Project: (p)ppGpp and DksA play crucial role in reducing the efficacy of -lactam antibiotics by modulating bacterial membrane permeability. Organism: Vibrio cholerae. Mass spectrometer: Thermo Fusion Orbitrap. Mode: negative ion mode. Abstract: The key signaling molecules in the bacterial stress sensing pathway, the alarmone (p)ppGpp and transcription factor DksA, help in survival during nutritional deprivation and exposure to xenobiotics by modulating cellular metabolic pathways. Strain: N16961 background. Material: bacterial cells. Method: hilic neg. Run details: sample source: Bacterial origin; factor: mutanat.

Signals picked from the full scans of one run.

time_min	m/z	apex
18.66	134.0471	3.2e4
18.69	115.0399	4.5e4
18.69	218.0065	9.6e3
18.72	116.9723	5.1e4
18.75	648.7906	5.3e3
18.81	310.9345	2.6e4
18.81	103.0399	8.1e3
18.81	312.9269	5.3e3
18.84	115.0399	4.4e4
18.87	98.9667	4.9e4
18.87	129.0556	4.3e4
18.96	98.9667	5.3e4
18.96	131.0712	1.3e4
18.96	352.9451	1.1e4
18.99	93.0092	6.3e3
19.05	155.0713	7.4e3
19.05	492.8555	5.0e3
19.08	115.0399	4.2e4
19.08	354.8202	5.0e3
19.11	157.0869	3.7e4
19.11	151.0399	6.6e3
19.11	638.7231	5.2e3
19.17	112.9991	7.2e3
19.17	154.0621	7.1e3
19.20	75.0086	5.0e4
19.20	212.9893	8.3e3
19.20	132.0300	5.4e3
19.23	264.9609	1.5e4
19.23	360.8227	1.1e4
19.23	229.0018	9.1e3
19.26	328.9007	9.5e3
19.26	148.0614	7.7e3
19.26	143.9784	5.1e3
19.29	129.0555	3.5e4
19.29	167.8775	2.0e4
19.34	158.9117	2.9e4
19.34	137.0355	1.4e4
19.34	176.8433	1.2e4
19.34	159.1025	1.0e4
19.34	171.8742	8.2e3
19.34	158.0821	6.3e3
19.34	135.0311	5.7e3
19.37	83.0249	4.6e4
19.37	115.0399	4.5e4
19.37	84.0089	2.0e4
19.37	87.0086	1.9e4
19.37	309.1746	1.4e4
19.37	95.0249	1.2e4
19.37	353.2006	9.3e3
19.37	86.0246	8.7e3
19.37	241.1810	7.2e3
19.37	129.0304	6.9e3
19.37	295.2281	6.6e3
19.40	171.1026	4.2e4
19.40	160.9113	2.9e4
19.40	409.1459	1.7e4
19.40	113.0355	1.1e4
19.40	362.9381	9.5e3
19.40	421.2268	6.7e3
19.40	121.0405	6.1e3
19.40	173.0818	5.2e3
19.43	293.1796	2.6e4
19.43	169.8771	2.1e4
19.43	271.2281	9.6e3
19.43	299.2593	9.0e3
19.43	385.1015	7.0e3
19.43	145.0505	6.8e3
19.46	267.2331	2.0e4
19.46	423.1615	1.5e4
19.46	337.2057	9.1e3
19.46	184.9943	6.0e3
19.46	208.9943	4.9e3
19.49	269.2488	3.9e4
19.49	224.1657	2.5e4
19.49	228.0045	1.3e4
19.49	169.8746	8.2e3
19.49	107.0249	7.7e3
19.49	99.0198	6.8e3
19.49	152.0464	5.4e3
19.49	114.0559	5.1e3
19.52	222.9681	1.4e4
19.52	232.9791	6.8e3
19.52	123.0198	6.0e3
19.55	234.1500	3.3e4
19.55	352.2132	2.9e4
19.55	328.1688	2.0e4
19.55	118.0409	1.3e4
19.55	221.1548	8.5e3
19.55	108.0202	7.2e3
19.55	330.1658	5.9e3
19.55	138.0307	5.1e3
19.55	139.0512	5.0e3
19.58	134.8945	5.4e4
19.58	172.9578	3.3e4
19.58	106.0409	3.0e4
19.58	109.0406	2.9e4
19.58	97.0406	1.5e4
19.58	92.0252	1.2e4
19.58	311.2958	1.2e4
19.58	171.0676	1.1e4
19.58	157.0519	1.0e4
19.58	136.0515	9.3e3
19.58	132.0566	9.1e3
19.58	215.0099	8.2e3
19.58	134.0358	7.8e3
19.58	235.1215	6.9e3
19.58	148.0515	6.7e3
19.58	178.0621	6.1e3
19.58	144.0566	5.7e3
19.58	114.9361	5.2e3
19.58	666.0602	5.1e3
19.61	467.2443	2.1e4
19.61	244.9612	1.0e4
19.61	337.3115	8.4e3
19.61	130.0409	7.8e3
19.61	239.0598	5.7e3
19.64	220.9710	3.4e4
19.64	167.9832	1.6e4
19.64	172.0628	1.1e4
19.64	148.0259	7.7e3
19.64	206.1551	7.1e3
19.64	460.9153	6.9e3
19.64	221.9706	6.2e3
19.64	82.0296	6.0e3
19.64	85.0293	5.7e3
19.67	382.8865	1.2e4
19.67	380.8894	1.1e4
19.67	202.9605	7.9e3
19.67	460.7973	7.3e3
19.67	404.9524	6.3e3
19.67	225.1690	5.5e3
19.67	132.0202	5.3e3
19.70	91.0300	2.7e4
19.70	123.9019	2.0e4
19.70	406.9495	1.2e4
19.70	346.9283	1.1e4
19.70	414.3593	9.8e3
19.70	122.0358	8.1e3
19.70	416.8479	7.4e3
19.70	422.9617	6.3e3
19.70	374.9855	5.8e3
19.70	344.9314	5.7e3
19.70	384.8836	5.7e3
19.70	251.1484	4.9e3
19.73	196.9943	1.4e4
19.73	519.3482	6.3e3
19.73	414.8505	6.2e3
19.73	442.9076	5.7e3
19.73	360.9441	5.6e3
19.73	125.8989	5.4e3
19.73	112.0514	5.0e3
19.76	125.9001	9.5e3
19.76	436.8706	7.7e3
19.76	180.8400	7.5e3
19.76	409.3114	7.0e3
19.76	120.0565	6.6e3
19.79	459.3271	1.7e4
19.79	566.7696	6.7e3
19.82	534.8480	5.9e3
19.85	468.8105	9.5e3
19.85	514.8185	6.7e3
19.85	173.9574	5.4e3
19.88	368.8358	3.0e4
19.88	134.9444	5.9e3
19.91	252.8926	3.5e4
19.93	236.9186	1.8e4
19.93	254.8907	8.5e3
19.93	336.8366	7.2e3
19.93	194.9058	5.8e3
19.93	298.8806	5.7e3
19.93	648.7909	4.9e3
19.96	164.0208	8.6e3
19.96	238.9108	6.4e3
19.96	189.0894	5.8e3
20.02	256.8821	9.7e3
20.02	154.9472	7.2e3
20.02	588.7510	6.7e3
20.02	622.7498	5.5e3
20.02	352.8677	5.0e3
20.05	270.8588	4.6e4
20.05	136.9910	7.2e3
20.05	123.0562	6.9e3
20.08	116.9723	5.1e4
20.08	408.7710	1.2e4
20.08	432.8154	1.1e4
20.08	134.9445	9.5e3
20.08	410.8262	6.4e3
20.11	114.9801	4.9e4
20.11	159.9652	1.8e4
20.11	392.7971	8.5e3
20.11	522.7794	7.9e3
20.11	414.8505	5.6e3
20.11	580.6805	5.5e3
20.11	372.8313	5.0e3
20.11	508.7277	4.9e3
20.14	101.0606	3.9e4
20.14	296.8825	2.1e4
20.14	448.8468	8.7e3
20.14	490.7742	7.8e3
20.14	142.9960	7.3e3
